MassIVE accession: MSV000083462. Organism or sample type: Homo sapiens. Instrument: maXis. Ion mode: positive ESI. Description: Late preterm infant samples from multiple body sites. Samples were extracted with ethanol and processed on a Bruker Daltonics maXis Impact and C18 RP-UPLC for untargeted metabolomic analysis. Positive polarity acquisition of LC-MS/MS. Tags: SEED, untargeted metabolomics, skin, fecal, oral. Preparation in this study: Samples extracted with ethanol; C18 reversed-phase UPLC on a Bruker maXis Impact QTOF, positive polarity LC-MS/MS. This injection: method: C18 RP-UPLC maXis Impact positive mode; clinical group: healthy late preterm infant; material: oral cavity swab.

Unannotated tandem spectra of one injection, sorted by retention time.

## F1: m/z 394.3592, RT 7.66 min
vs (>70%): 89.062	133.087	195.126
m (10-30%): 85.103	151.098	177.114
w (<10%): 71.088	196.132	251.081	377.332

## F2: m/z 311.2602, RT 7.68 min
vs (>70%): 149.061
s (30-70%): 311.262
m (10-30%): 105.035	121.101
w (<10%): 97.102	107.087	109.102	119.085	153.128	237.188

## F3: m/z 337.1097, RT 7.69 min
vs (>70%): 337.110
w (<10%): 95.086	133.105	137.132	145.103	161.067	207.056	233.074	251.086	335.192

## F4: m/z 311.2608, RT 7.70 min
vs (>70%): 149.062
s (30-70%): 105.036	311.259
w (<10%): 95.050	95.085	107.085	109.104	111.081	123.117	293.248

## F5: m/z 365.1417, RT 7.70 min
vs (>70%): 365.142
w (<10%): 105.033	107.087	163.079	243.100	251.083

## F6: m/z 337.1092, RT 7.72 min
vs (>70%): 337.110
w (<10%): 121.105	335.180

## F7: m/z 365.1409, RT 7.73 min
vs (>70%): 365.142
w (<10%): 107.086	151.100	215.025	243.103	363.237

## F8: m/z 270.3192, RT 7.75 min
vs (>70%): 270.318
m (10-30%): 85.103
w (<10%): 71.087	197.135

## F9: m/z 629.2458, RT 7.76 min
vs (>70%): 629.245
m (10-30%): 261.113	409.131	507.207
w (<10%): 89.061	133.087	177.113	262.116	337.108	410.135

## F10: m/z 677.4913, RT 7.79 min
vs (>70%): 677.492
m (10-30%): 365.141
w (<10%): 337.108	338.113	355.288	366.144	631.392	675.420	675.462

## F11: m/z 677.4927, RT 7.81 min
vs (>70%): 677.492
m (10-30%): 365.141
w (<10%): 89.062	337.110	338.111	366.145	631.411	675.470

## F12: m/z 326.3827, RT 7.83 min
vs (>70%): 326.383
m (10-30%): 186.224
w (<10%): 184.208	187.227

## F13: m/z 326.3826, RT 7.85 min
vs (>70%): 326.383
m (10-30%): 186.224
w (<10%): 184.207	187.226

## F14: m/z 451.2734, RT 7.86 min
vs (>70%): 451.274
w (<10%): 89.061	133.087	205.162	229.162	233.158	395.211	435.331	448.320	449.331

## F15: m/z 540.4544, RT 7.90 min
vs (>70%): 133.088
s (30-70%): 89.062	177.115
m (10-30%): 85.102	175.135	209.120	283.177	327.206	523.426	537.382

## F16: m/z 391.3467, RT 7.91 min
vs (>70%): 145.102	159.119
s (30-70%): 131.088	133.102	147.118
m (10-30%): 81.072	95.087	107.087	109.103	173.135

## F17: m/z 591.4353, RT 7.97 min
vs (>70%): 411.368
s (30-70%): 589.438
m (10-30%): 412.371
w (<10%): 413.374	429.377	591.442

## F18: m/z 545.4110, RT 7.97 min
vs (>70%): 545.410
w (<10%): 133.089	165.093	233.087	337.111	383.300	543.334	543.365	543.404

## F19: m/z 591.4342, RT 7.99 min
vs (>70%): 411.368
s (30-70%): 412.371
m (10-30%): 589.437
w (<10%): 81.072	413.374	429.380

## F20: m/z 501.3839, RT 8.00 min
vs (>70%): 501.383
w (<10%): 109.103	121.067	121.103	133.085	499.304	499.365

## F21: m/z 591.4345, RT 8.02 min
vs (>70%): 411.368
s (30-70%): 412.371
m (10-30%): 589.437
w (<10%): 413.375	429.378

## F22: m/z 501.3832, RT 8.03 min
vs (>70%): 501.383
w (<10%): 121.067	133.087	165.094	177.117	289.256	315.189	355.282	377.199	499.370

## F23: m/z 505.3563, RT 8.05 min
vs (>70%): 505.357
m (10-30%): 502.387
w (<10%): 111.044	156.077	215.091	337.167	485.347	501.385	503.340	503.384

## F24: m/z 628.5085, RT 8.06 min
vs (>70%): 89.062	133.087
s (30-70%): 177.114
m (10-30%): 221.140	325.203	415.260	611.486	625.042	625.398	628.504

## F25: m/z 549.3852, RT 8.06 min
vs (>70%): 549.384
s (30-70%): 546.413
m (10-30%): 547.371	547.416
w (<10%): 337.108	545.411

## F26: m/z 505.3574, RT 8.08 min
vs (>70%): 505.357
s (30-70%): 502.387
m (10-30%): 503.388
w (<10%): 111.043	149.138	337.161	377.198	378.201	501.379

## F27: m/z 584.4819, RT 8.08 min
vs (>70%): 89.061	133.087
s (30-70%): 177.114
m (10-30%): 85.103	197.228	283.178	371.231	558.030	567.451	581.399

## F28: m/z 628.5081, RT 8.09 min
vs (>70%): 133.087
s (30-70%): 89.062	177.114	325.202	625.042	625.414
m (10-30%): 319.228	337.108	626.046	626.417

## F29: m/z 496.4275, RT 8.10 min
vs (>70%): 441.215
s (30-70%): 89.063	133.087	365.195	493.337
m (10-30%): 177.114	385.153	442.223	494.337	494.576

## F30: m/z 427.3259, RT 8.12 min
vs (>70%): 381.319
s (30-70%): 109.103	147.118	157.103	340.280	382.323	409.312
m (10-30%): 95.088	135.118	243.180

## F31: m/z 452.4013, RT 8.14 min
vs (>70%): 417.342	449.310
s (30-70%): 89.061	133.088	389.343	418.347	450.313
m (10-30%): 239.150	435.351	437.348

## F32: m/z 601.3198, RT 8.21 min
vs (>70%): 601.320
s (30-70%): 315.100
m (10-30%): 259.037	527.244	545.256
w (<10%): 179.070	316.103	471.181	499.250	546.258

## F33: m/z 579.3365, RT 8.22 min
vs (>70%): 262.998
s (30-70%): 180.991	235.002
m (10-30%): 244.987	319.061
w (<10%): 199.002	219.007	237.054	264.001	449.199

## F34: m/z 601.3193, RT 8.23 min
vs (>70%): 601.319
s (30-70%): 315.100
m (10-30%): 179.069	259.037	499.250	527.246	545.256
w (<10%): 316.104	471.181	546.259

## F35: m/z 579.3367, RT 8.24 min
vs (>70%): 262.997
s (30-70%): 180.991	235.002
m (10-30%): 244.986	319.061
w (<10%): 199.002	216.992	219.007	237.054	264.001

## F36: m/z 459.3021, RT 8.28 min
vs (>70%): 457.356
s (30-70%): 127.040	199.026
m (10-30%): 153.018	169.013	197.011
w (<10%): 151.003	171.030	217.036	457.280

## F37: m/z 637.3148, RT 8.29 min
vs (>70%): 581.251
s (30-70%): 393.091	525.187	582.254	637.314
m (10-30%): 337.027
w (<10%): 147.118	394.095	526.190	583.256

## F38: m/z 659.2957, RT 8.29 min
vs (>70%): 659.296
m (10-30%): 657.462
w (<10%): 125.097	317.180	391.169	581.247	582.256	583.258	639.315	657.394

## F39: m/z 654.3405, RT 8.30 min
vs (>70%): 337.109
s (30-70%): 581.251	637.313
m (10-30%): 338.111	582.254	638.316
w (<10%): 339.113	393.091	525.184	651.449

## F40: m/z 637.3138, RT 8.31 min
vs (>70%): 581.250
s (30-70%): 393.090	525.187	582.254	637.314
m (10-30%): 337.027
w (<10%): 147.118	394.094	469.123	526.190

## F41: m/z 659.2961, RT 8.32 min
vs (>70%): 659.298
m (10-30%): 657.462
w (<10%): 133.093	149.098	582.260	583.255	639.321	655.459	656.466

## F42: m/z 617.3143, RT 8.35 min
vs (>70%): 617.314
s (30-70%): 540.012
m (10-30%): 269.139	315.100	389.175	393.973	455.990	475.998	477.995	558.025

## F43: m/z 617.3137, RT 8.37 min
vs (>70%): 617.313
s (30-70%): 540.012
m (10-30%): 259.035	269.138	315.099	389.176	393.974	475.997	477.994	558.022

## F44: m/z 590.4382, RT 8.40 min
vs (>70%): 587.421
s (30-70%): 588.423
m (10-30%): 87.046	117.091	157.124	175.135	411.371
w (<10%): 99.079	153.128	180.990

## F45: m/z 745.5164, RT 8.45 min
vs (>70%): 745.516
w (<10%): 184.076	309.283	310.285	311.285	337.105	365.139	431.290	742.509	743.475

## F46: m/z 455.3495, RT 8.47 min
vs (>70%): 437.346
s (30-70%): 121.102	453.345
m (10-30%): 109.102	133.102	135.117	149.135	185.137	255.212	438.348

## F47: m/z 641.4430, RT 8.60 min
vs (>70%): 641.443
w (<10%): 117.093	227.129	297.283	305.159	325.201	337.105	389.261	447.301	639.425

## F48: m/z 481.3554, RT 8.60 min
vs (>70%): 481.354
m (10-30%): 97.102	125.096	189.113
w (<10%): 85.103	107.087	109.103	135.119	171.102	478.346

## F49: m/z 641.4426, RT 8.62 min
vs (>70%): 641.443
w (<10%): 117.092	157.125	175.135	305.162	325.202	337.109	389.258	505.343	638.437

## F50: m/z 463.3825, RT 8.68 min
vs (>70%): 95.088	147.118	159.118	427.359
s (30-70%): 107.084	135.116	137.134	161.136	163.149	191.105

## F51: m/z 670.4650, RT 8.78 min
vs (>70%): 670.464
w (<10%): 117.093	157.109	175.134	233.177	365.139	389.254	505.335	667.520	668.530

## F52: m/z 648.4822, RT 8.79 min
vs (>70%): 337.107
m (10-30%): 117.092	338.111
w (<10%): 87.045	99.081	108.087	115.076	157.123	175.133	645.488

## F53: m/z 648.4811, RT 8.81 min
vs (>70%): 337.108
m (10-30%): 117.092	175.134	338.113
w (<10%): 87.045	108.087	115.077	157.125	278.990	645.487

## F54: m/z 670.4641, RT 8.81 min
vs (>70%): 670.464
w (<10%): 117.091	175.134	389.258	407.207	447.297	563.386	667.454	667.516	668.531

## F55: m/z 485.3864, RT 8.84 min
vs (>70%): 485.387
w (<10%): 445.317	466.397	483.360

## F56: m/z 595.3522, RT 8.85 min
vs (>70%): 593.337
s (30-70%): 595.350
m (10-30%): 537.271	593.411
w (<10%): 261.132	481.209	538.276	539.281	592.389	592.425

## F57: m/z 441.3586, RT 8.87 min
vs (>70%): 438.348
s (30-70%): 439.358	441.363
w (<10%): 133.100	135.117	173.132	285.224	420.336	423.325	425.344

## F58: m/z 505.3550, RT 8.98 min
vs (>70%): 505.355
w (<10%): 503.340

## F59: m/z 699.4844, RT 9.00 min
vs (>70%): 699.485
w (<10%): 117.091	175.136	233.180	331.209	389.252	447.296	505.344	563.382	679.465

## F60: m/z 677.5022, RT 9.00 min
vs (>70%): 365.138
s (30-70%): 337.106
m (10-30%): 108.087	117.092	157.123	175.133	366.141
w (<10%): 87.046	115.076	137.107
